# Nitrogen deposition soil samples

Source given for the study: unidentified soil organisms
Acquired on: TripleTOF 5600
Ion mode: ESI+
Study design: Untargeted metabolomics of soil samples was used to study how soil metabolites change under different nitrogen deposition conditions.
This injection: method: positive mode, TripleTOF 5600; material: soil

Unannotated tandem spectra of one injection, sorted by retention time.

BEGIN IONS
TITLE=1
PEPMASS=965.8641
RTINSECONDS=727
382.392 4
384.323 15
401.348 15
619.606 14
646.607 4
647.631 25
665.600 100
920.843 11
920.896 16
947.878 14
947.910 17
965.865 26
END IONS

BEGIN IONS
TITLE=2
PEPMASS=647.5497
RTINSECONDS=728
100.112 3
257.131 6
339.242 5
360.326 60
364.364 4
366.377 8
381.284 6
381.382 9
383.401 16
402.373 39
444.418 91
445.418 4
647.550 100
END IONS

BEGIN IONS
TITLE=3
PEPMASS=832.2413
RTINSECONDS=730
147.065 6
207.032 5
221.084 19
267.003 6
281.052 28
295.105 4
326.967 5
341.008 4
341.023 10
355.071 80
400.975 3
415.033 11
429.088 11
489.054 4
503.105 5
577.125 3
665.590 2
701.601 2
832.230 100
END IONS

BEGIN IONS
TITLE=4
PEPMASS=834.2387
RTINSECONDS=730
73.048 1
147.064 3
163.072 1
207.033 2
209.028 1
221.082 7
223.087 1
267.001 4
281.053 13
282.051 4
283.052 5
326.973 2
328.966 2
341.017 6
342.017 3
343.017 2
355.069 27
356.069 13
357.068 21
371.108 1
402.986 1
415.040 3
416.041 1
417.025 1
417.046 2
429.080 2
429.095 2
431.083 2
431.103 2
503.088 1
503.113 2
504.099 2
505.097 2
505.124 1
579.136 2
834.228 100
END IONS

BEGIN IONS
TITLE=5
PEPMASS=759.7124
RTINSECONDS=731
74.097 16
75.104 4
207.031 5
221.086 5
281.050 15
282.049 5
282.061 4
283.049 9
335.124 6
341.019 12
342.015 5
343.015 5
384.326 35
385.329 13
387.337 6
401.351 24
402.358 8
415.384 9
417.029 5
429.081 5
505.096 5
505.115 5
588.524 4
664.604 5
665.596 100
666.567 4
668.624 17
682.577 7
683.590 10
683.611 19
686.613 9
696.652 32
700.606 10
701.616 54
714.661 19
759.706 95
END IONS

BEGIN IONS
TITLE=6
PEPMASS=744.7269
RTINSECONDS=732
384.326 19
386.341 30
401.353 14
403.368 14
667.610 100
685.622 37
END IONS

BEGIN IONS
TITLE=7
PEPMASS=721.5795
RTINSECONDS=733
105.069 2
385.327 18
386.336 13
402.351 2
402.365 3
403.360 8
404.350 5
668.555 2
668.581 4
668.612 61
668.672 2
686.607 23
686.626 6
704.461 3
704.499 6
704.592 6
704.630 35
721.586 100
END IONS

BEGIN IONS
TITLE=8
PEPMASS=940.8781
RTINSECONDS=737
358.307 14
375.341 10
384.323 26
385.324 3
386.337 21
401.353 36
402.351 3
403.368 15
639.580 100
640.584 29
640.622 14
665.589 9
666.605 15
667.618 78
667.667 4
922.834 7
923.803 13
923.856 96
923.898 11
923.934 5
924.846 5
940.873 7
END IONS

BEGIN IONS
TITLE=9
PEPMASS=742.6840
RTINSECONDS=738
74.098 6
80.051 5
102.129 5
365.365 5
381.388 10
382.391 14
383.397 7
384.327 30
386.346 11
401.350 26
403.382 5
413.213 3
414.359 4
469.349 4
645.637 4
646.634 7
647.639 72
661.619 11
663.446 5
664.634 4
664.659 6
665.597 100
667.606 9
669.634 5
682.658 15
683.592 13
683.651 76
697.652 9
697.687 4
724.680 10
END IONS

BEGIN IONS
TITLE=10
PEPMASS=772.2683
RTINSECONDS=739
73.049 3
74.097 3
88.114 12
147.068 7
207.035 26
221.083 70
281.048 9
281.060 7
295.102 29
295.121 4
369.123 45
384.327 34
386.342 6
401.357 17
401.379 4
403.393 4
414.381 37
429.375 11
431.405 15
443.134 9
558.249 8
637.590 8
665.605 33
667.614 14
683.595 6
685.620 3
685.640 8
687.637 6
695.620 24
695.647 66
695.673 3
701.619 11
713.643 24
713.693 3
772.273 100
END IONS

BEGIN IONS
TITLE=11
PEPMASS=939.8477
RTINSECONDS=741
384.327 24
401.350 30
639.559 4
639.585 6
665.595 100
683.599 7
921.808 6
921.837 8
921.878 4
939.846 67
END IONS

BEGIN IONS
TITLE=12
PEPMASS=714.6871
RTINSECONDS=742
105.070 7
386.341 93
403.367 37
669.627 100
696.642 3
714.683 47
END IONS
